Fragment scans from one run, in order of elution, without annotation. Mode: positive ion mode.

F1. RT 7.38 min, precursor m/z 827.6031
m/z | intensidade
:-: | :-:
319.2165 | 7.4
529.3473 | 13.4
530.3455 | 3.4
531.3636 | 12.9
532.3647 | 3.3
655.4920 | 7.9
656.4960 | 3.2
824.5656 | 2.0
825.5892 | 35.1
827.6030 | 100.0

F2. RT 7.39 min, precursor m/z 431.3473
m/z | intensidade
:-: | :-:
137.0354 | 16.7
151.0524 | 38.9
165.0337 | 26.8
165.0687 | 58.2
167.0484 | 100.0
177.0718 | 13.9
189.0732 | 17.2
193.0652 | 12.6
429.3127 | 40.6
431.3465 | 19.1

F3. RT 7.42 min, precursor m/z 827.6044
m/z | intensidade
:-: | :-:
319.2169 | 6.0
529.3488 | 12.9
530.3536 | 4.6
531.3601 | 5.5
532.3635 | 2.3
653.4791 | 3.4
655.4922 | 5.8
824.5786 | 2.3
825.5891 | 54.3
827.6030 | 100.0

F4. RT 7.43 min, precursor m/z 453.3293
m/z | intensidade
:-: | :-:
187.0168 | 100.0
188.0202 | 10.2
205.0295 | 6.1
453.3287 | 11.1

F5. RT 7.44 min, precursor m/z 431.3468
m/z | intensidade
:-: | :-:
137.0344 | 12.7
151.0520 | 32.4
165.0340 | 18.3
165.0700 | 29.8
167.0483 | 100.0
193.0664 | 15.1
207.0829 | 17.4
221.1001 | 10.6
429.3156 | 18.6
431.3433 | 15.4

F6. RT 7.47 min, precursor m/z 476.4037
m/z | intensidade
:-: | :-:
136.9827 | 5.4
152.9815 | 4.5
154.9971 | 3.7
167.0494 | 9.7
168.0552 | 2.9
170.9937 | 7.1
431.3484 | 5.1
473.3450 | 10.6
474.3436 | 5.8
476.4028 | 100.0

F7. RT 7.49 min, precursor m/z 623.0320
m/z | intensidade
:-: | :-:
393.9636 | 19.6
413.9719 | 12.2
415.9668 | 12.9
455.9822 | 18.1
475.9892 | 19.3
477.9856 | 34.9
540.0049 | 92.0
541.0080 | 11.5
558.0147 | 29.5
623.0320 | 100.0

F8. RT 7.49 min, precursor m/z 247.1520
m/z | intensidade
:-: | :-:
107.0315 | 7.6
124.0609 | 100.0
125.0637 | 5.0
148.0639 | 33.1
149.0682 | 2.0
165.0921 | 13.2
189.0939 | 2.2

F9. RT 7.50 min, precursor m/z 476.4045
m/z | intensidade
:-: | :-:
120.9867 | 3.4
136.9837 | 3.0
151.0524 | 3.1
167.0487 | 11.4
170.9935 | 6.6
221.1009 | 2.6
431.3455 | 6.4
473.3402 | 5.7
474.3429 | 2.8
476.4036 | 100.0

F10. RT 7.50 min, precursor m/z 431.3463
m/z | intensidade
:-: | :-:
137.0336 | 18.1
151.0529 | 38.9
165.0341 | 24.9
165.0706 | 20.5
167.0484 | 100.0
168.0514 | 13.4
193.0663 | 14.9
207.0823 | 14.6
429.3123 | 35.5
431.3504 | 17.8

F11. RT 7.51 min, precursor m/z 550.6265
m/z | intensidade
:-: | :-:
269.2925 | 1.3
286.3007 | 1.4
296.3237 | 3.5
298.3354 | 1.8
491.4361 | 2.7
493.9973 | 1.2
547.3613 | 1.3
547.4212 | 1.6
547.4877 | 1.4
550.6258 | 100.0

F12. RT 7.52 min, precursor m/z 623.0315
m/z | intensidade
:-: | :-:
331.9443 | 13.6
393.9634 | 20.8
413.9703 | 13.7
415.9669 | 13.1
455.9835 | 17.5
475.9898 | 18.0
477.9856 | 33.9
540.0042 | 93.6
558.0163 | 29.8
623.0315 | 100.0

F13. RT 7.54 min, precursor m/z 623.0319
m/z | intensidade
:-: | :-:
393.9640 | 19.1
413.9703 | 13.7
415.9674 | 12.9
455.9825 | 16.9
475.9903 | 20.6
477.9853 | 35.7
540.0039 | 82.8
541.0048 | 11.5
558.0167 | 27.4
623.0323 | 100.0

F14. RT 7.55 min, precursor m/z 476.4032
m/z | intensidade
:-: | :-:
136.9839 | 5.7
137.0368 | 2.1
152.9808 | 5.4
154.9955 | 3.1
170.9925 | 11.2
226.1964 | 2.6
248.1812 | 4.0
473.3366 | 8.1
474.3535 | 4.2
476.4026 | 100.0

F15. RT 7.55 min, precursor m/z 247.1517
m/z | intensidade
:-: | :-:
107.0330 | 4.7
124.0608 | 100.0
125.0623 | 6.8
148.0637 | 27.6
165.0922 | 14.6
189.0959 | 3.2

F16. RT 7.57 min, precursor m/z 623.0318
m/z | intensidade
:-: | :-:
393.9633 | 19.1
413.9706 | 12.9
415.9662 | 11.3
455.9830 | 17.1
475.9899 | 20.5
477.9855 | 30.9
540.0043 | 83.5
541.0086 | 9.2
558.0152 | 28.6
623.0316 | 100.0

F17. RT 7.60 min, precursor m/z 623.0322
m/z | intensidade
:-: | :-:
331.9448 | 12.7
393.9636 | 22.6
413.9712 | 12.8
415.9677 | 12.0
455.9846 | 16.3
475.9888 | 21.8
477.9854 | 35.0
540.0033 | 90.0
558.0153 | 30.2
623.0323 | 100.0

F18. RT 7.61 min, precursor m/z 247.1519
m/z | intensidade
:-: | :-:
83.0282 | 5.3
107.0315 | 11.9
124.0610 | 100.0
125.0643 | 7.6
148.0637 | 29.3
149.0693 | 2.1
165.0926 | 12.8
166.0977 | 2.3
189.0990 | 3.1

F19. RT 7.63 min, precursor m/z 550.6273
m/z | intensidade
:-: | :-:
137.1051 | 1.0
195.0800 | 0.9
221.0968 | 0.8
296.3177 | 3.3
298.3358 | 3.2
491.4355 | 1.6
547.3943 | 1.6
548.4166 | 1.3
548.6024 | 0.9
550.6261 | 100.0

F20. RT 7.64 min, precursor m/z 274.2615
m/z | intensidade
:-: | :-:
88.0431 | 7.2
106.0581 | 6.7
212.2171 | 5.7
231.1202 | 4.7
254.2347 | 14.7
256.2498 | 19.1
274.2604 | 100.0

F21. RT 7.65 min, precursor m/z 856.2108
m/z | intensidade
:-: | :-:
223.0472 | 10.9
299.0521 | 12.3
301.0481 | 10.5
355.0610 | 33.3
356.0618 | 26.7
357.0606 | 29.6
358.0598 | 14.2
361.0189 | 13.3
373.0918 | 11.8
856.2118 | 100.0

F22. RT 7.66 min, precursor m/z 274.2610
m/z | intensidade
:-: | :-:
102.0623 | 6.1
106.0581 | 11.5
230.1236 | 5.0
230.2289 | 7.9
254.2336 | 9.7
256.2490 | 13.4
272.2479 | 4.3
274.2610 | 100.0

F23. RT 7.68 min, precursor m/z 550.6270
m/z | intensidade
:-: | :-:
95.0567 | 1.4
296.3205 | 3.3
298.3356 | 5.5
355.0609 | 1.2
491.4440 | 2.4
547.3600 | 1.4
547.4861 | 1.2
548.4470 | 1.4
548.6143 | 1.3
550.6268 | 100.0

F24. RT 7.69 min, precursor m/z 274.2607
m/z | intensidade
:-: | :-:
88.0453 | 7.2
100.0482 | 8.3
106.0576 | 6.0
205.0806 | 5.2
230.2291 | 7.4
254.2328 | 8.4
256.2491 | 15.3
274.2608 | 100.0

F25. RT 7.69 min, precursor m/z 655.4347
m/z | intensidade
:-: | :-:
170.9951 | 2.8
445.2656 | 22.9
446.2667 | 7.2
460.2903 | 70.2
461.2938 | 22.7
462.2980 | 6.3
491.4432 | 5.4
653.2808 | 3.5
653.5205 | 3.5
655.4357 | 100.0

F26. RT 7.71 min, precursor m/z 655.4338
m/z | intensidade
:-: | :-:
417.2381 | 3.8
445.2671 | 21.5
446.2711 | 7.5
460.2910 | 86.8
461.2951 | 29.4
462.2873 | 4.4
478.2957 | 4.3
491.4461 | 2.6
653.5354 | 3.3
655.4336 | 100.0

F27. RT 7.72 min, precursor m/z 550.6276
m/z | intensidade
:-: | :-:
264.2553 | 1.2
270.2315 | 1.5
296.3190 | 3.0
298.3355 | 4.2
355.0618 | 1.5
491.4367 | 1.2
548.3781 | 1.4
548.4663 | 1.5
548.6078 | 1.2
550.6272 | 100.0

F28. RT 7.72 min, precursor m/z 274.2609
m/z | intensidade
:-: | :-:
106.0559 | 6.4
212.2215 | 6.0
230.2404 | 5.2
254.2319 | 11.3
256.2481 | 23.7
257.2542 | 5.6
272.2432 | 7.5
274.2609 | 100.0

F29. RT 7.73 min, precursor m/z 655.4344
m/z | intensidade
:-: | :-:
228.1329 | 2.8
417.2318 | 3.7
445.2675 | 30.3
446.2698 | 11.0
460.2905 | 89.2
461.2948 | 31.8
462.2959 | 6.4
478.3027 | 3.0
491.4368 | 2.6
655.4338 | 100.0

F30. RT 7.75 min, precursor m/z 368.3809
m/z | intensidade
:-: | :-:
88.0443 | 6.7
97.0772 | 3.1
102.0637 | 3.6
179.0501 | 3.9
284.2845 | 6.4
324.3133 | 7.6
368.3816 | 100.0

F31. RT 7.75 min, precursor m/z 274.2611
m/z | intensidade
:-: | :-:
88.0438 | 17.4
100.0455 | 5.6
102.0620 | 10.6
106.0584 | 6.5
230.1237 | 5.0
230.2285 | 8.6
233.1158 | 4.8
254.2327 | 11.6
256.2504 | 18.7
274.2616 | 100.0

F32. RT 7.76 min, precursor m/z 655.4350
m/z | intensidade
:-: | :-:
255.1226 | 2.8
417.2325 | 3.0
443.2885 | 2.6
445.2678 | 32.3
446.2709 | 9.1
460.2911 | 88.7
461.2946 | 29.2
462.2989 | 4.0
478.3013 | 3.4
655.4333 | 100.0

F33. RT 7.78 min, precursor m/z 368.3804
m/z | intensidade
:-: | :-:
102.0632 | 5.6
116.0780 | 4.3
163.0493 | 4.7
284.2788 | 9.1
298.3061 | 4.9
324.3164 | 8.0
368.3824 | 100.0

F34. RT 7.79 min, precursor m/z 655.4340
m/z | intensidade
:-: | :-:
255.1241 | 4.1
417.2351 | 4.8
443.2853 | 3.2
445.2663 | 28.8
446.2694 | 9.6
460.2905 | 82.3
461.2947 | 40.1
462.3008 | 6.5
478.3052 | 2.8
655.4347 | 100.0

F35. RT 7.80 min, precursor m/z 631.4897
m/z | intensidade
:-: | :-:
109.0724 | 11.2
149.1099 | 11.7
167.1209 | 11.4
195.1191 | 24.6
319.2140 | 18.7
628.7568 | 31.4
629.0938 | 50.6
629.3750 | 11.7
629.4308 | 19.8
631.4899 | 100.0

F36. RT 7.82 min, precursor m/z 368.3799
m/z | intensidade
:-: | :-:
88.0464 | 6.9
102.0639 | 4.7
284.2842 | 6.7
324.3111 | 8.3
368.3802 | 100.0

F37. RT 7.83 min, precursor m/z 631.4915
m/z | intensidade
:-: | :-:
284.9982 | 12.1
319.2133 | 26.0
355.0631 | 12.0
628.7579 | 50.1
629.0930 | 52.7
629.3741 | 16.0
629.4236 | 28.4
629.4870 | 14.4
629.5507 | 10.9
631.4920 | 100.0

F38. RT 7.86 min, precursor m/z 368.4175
m/z | intensidade
:-: | :-:
237.0919 | 4.0
284.2876 | 3.8
324.3164 | 5.1
368.4171 | 100.0

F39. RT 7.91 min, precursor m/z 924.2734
m/z | intensidade
:-: | :-:
223.0473 | 16.4
299.0490 | 32.7
355.0618 | 100.0
356.0618 | 33.8
357.0611 | 18.7
359.0193 | 35.6
371.0930 | 47.6
372.0972 | 15.3
429.0823 | 33.9
445.1125 | 14.1

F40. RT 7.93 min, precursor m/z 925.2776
m/z | intensidade
:-: | :-:
223.0482 | 18.1
299.0490 | 44.3
355.0605 | 100.0
356.0619 | 37.6
357.0603 | 25.5
359.0214 | 31.4
371.0927 | 47.4
372.0929 | 15.1
429.0823 | 37.5
445.1176 | 17.8

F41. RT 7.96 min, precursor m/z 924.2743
m/z | intensidade
:-: | :-:
223.0473 | 17.0
284.9972 | 16.3
299.0492 | 36.5
355.0603 | 100.0
356.0602 | 32.1
357.0596 | 22.3
359.0186 | 40.1
371.0932 | 48.3
372.0946 | 17.0
429.0823 | 34.2

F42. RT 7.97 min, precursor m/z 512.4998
m/z | intensidade
:-: | :-:
228.2152 | 12.2
254.2303 | 18.7
256.2509 | 100.0
257.2510 | 17.0
274.2639 | 6.6
282.2694 | 9.4
283.2511 | 74.5
284.2572 | 11.2
509.2535 | 9.2
512.5003 | 72.5

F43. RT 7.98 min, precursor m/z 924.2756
m/z | intensidade
:-: | :-:
223.0467 | 16.9
284.9963 | 21.0
299.0499 | 36.4
355.0612 | 100.0
356.0612 | 33.6
357.0588 | 22.3
359.0195 | 36.5
360.0198 | 16.1
371.0931 | 42.7
429.0833 | 37.3

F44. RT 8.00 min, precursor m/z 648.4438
m/z | intensidade
:-: | :-:
186.1070 | 3.1
645.5064 | 25.0
646.4298 | 4.8
646.5240 | 9.6
648.4412 | 100.0

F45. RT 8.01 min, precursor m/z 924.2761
m/z | intensidade
:-: | :-:
223.0472 | 18.1
284.9966 | 16.8
299.0507 | 34.8
355.0612 | 100.0
356.0623 | 30.9
357.0585 | 19.4
359.0204 | 38.3
371.0932 | 40.4
372.0945 | 15.4
429.0841 | 34.0

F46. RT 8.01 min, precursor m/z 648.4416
m/z | intensidade
:-: | :-:
645.5236 | 19.8
645.5869 | 6.0
646.4807 | 4.7
646.5395 | 8.6
648.4411 | 100.0

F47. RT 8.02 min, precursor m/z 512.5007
m/z | intensidade
:-: | :-:
253.2478 | 8.1
254.2367 | 17.9
256.2504 | 100.0
257.2562 | 7.9
282.2644 | 30.3
283.2506 | 70.4
284.2556 | 10.6
299.2961 | 7.4
311.2861 | 13.1
512.4984 | 57.5

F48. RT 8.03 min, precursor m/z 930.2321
m/z | intensidade
:-: | :-:
223.0462 | 22.0
299.0503 | 26.3
355.0609 | 70.1
356.0620 | 56.5
357.0594 | 73.8
358.0591 | 23.4
359.0214 | 25.0
361.0189 | 23.5
371.0965 | 24.6
930.2325 | 100.0

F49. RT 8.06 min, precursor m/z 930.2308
m/z | intensidade
:-: | :-:
299.0508 | 29.7
355.0618 | 75.7
356.0617 | 61.5
357.0586 | 83.4
358.0595 | 26.4
359.0212 | 40.7
371.0933 | 30.4
373.0911 | 27.3
431.0806 | 29.2
930.2300 | 100.0

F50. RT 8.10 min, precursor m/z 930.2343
m/z | intensidade
:-: | :-:
299.0500 | 32.9
355.0622 | 82.0
356.0622 | 73.9
357.0605 | 81.8
359.0223 | 57.0
361.0158 | 36.8
371.0938 | 33.9
373.0902 | 37.0
429.0827 | 31.0
930.2311 | 100.0

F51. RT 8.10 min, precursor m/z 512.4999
m/z | intensidade
:-: | :-:
181.0595 | 4.6
228.2180 | 5.6
256.2487 | 100.0
275.2635 | 5.0
283.2506 | 69.6
284.2531 | 24.8
303.1351 | 5.4
311.2848 | 8.8
512.5009 | 86.0

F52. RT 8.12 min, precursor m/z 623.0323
m/z | intensidade
:-: | :-:
331.9445 | 9.9
393.9633 | 19.9
413.9734 | 11.6
455.9829 | 15.6
475.9887 | 15.3
477.9858 | 30.3
540.0032 | 72.6
541.0048 | 10.8
558.0149 | 25.2
623.0309 | 100.0

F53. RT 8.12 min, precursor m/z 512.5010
m/z | intensidade
:-: | :-:
255.2223 | 7.7
256.2493 | 100.0
257.2543 | 13.5
269.1205 | 7.6
283.2502 | 94.7
284.2545 | 21.6
311.2892 | 13.4
509.3551 | 6.6
510.5577 | 9.1
512.4996 | 81.7

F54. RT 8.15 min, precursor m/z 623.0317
m/z | intensidade
:-: | :-:
331.9424 | 11.2
393.9645 | 16.5
415.9661 | 9.8
455.9834 | 13.4
475.9888 | 15.4
477.9861 | 30.2
540.0047 | 78.2
541.0089 | 9.5
558.0138 | 26.2
623.0318 | 100.0

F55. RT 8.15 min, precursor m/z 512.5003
m/z | intensidade
:-: | :-:
102.0618 | 7.2
230.2316 | 7.1
256.2509 | 79.8
257.2523 | 17.4
274.2674 | 9.1
283.2504 | 100.0
284.2533 | 23.8
311.2821 | 7.5
469.3134 | 6.2
512.5015 | 66.2

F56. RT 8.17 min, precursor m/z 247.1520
m/z | intensidade
:-: | :-:
83.0290 | 4.8
107.0332 | 7.0
124.0606 | 100.0
125.0648 | 5.6
148.0637 | 23.6
149.0655 | 2.2
165.0917 | 10.9

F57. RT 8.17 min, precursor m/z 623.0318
m/z | intensidade
:-: | :-:
351.9524 | 9.3
393.9642 | 19.3
413.9692 | 11.8
415.9667 | 9.5
455.9826 | 15.1
475.9884 | 18.6
477.9842 | 34.5
540.0030 | 85.6
558.0156 | 23.9
623.0309 | 100.0

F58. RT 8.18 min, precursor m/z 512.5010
m/z | intensidade
:-: | :-:
100.0874 | 5.9
228.2177 | 10.2
256.2492 | 100.0
257.2529 | 16.9
274.2619 | 13.5
282.2658 | 6.9
283.2508 | 97.8
284.2582 | 13.2
311.2869 | 7.7
512.4988 | 77.3

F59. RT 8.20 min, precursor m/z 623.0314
m/z | intensidade
:-: | :-:
331.9437 | 10.6
393.9630 | 20.7
415.9652 | 12.2
455.9819 | 12.9
475.9887 | 14.7
477.9851 | 33.6
540.0047 | 90.5
541.0052 | 9.2
558.0138 | 30.5
623.0315 | 100.0

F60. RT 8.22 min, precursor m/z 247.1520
m/z | intensidade
:-: | :-:
83.0288 | 5.3
107.0324 | 6.5
124.0608 | 100.0
125.0625 | 9.7
148.0639 | 23.9
165.0909 | 10.9
189.0945 | 2.2

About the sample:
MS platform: impact HD
This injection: run type: pooled QC
Project: Human Skin Microbiome Isolates
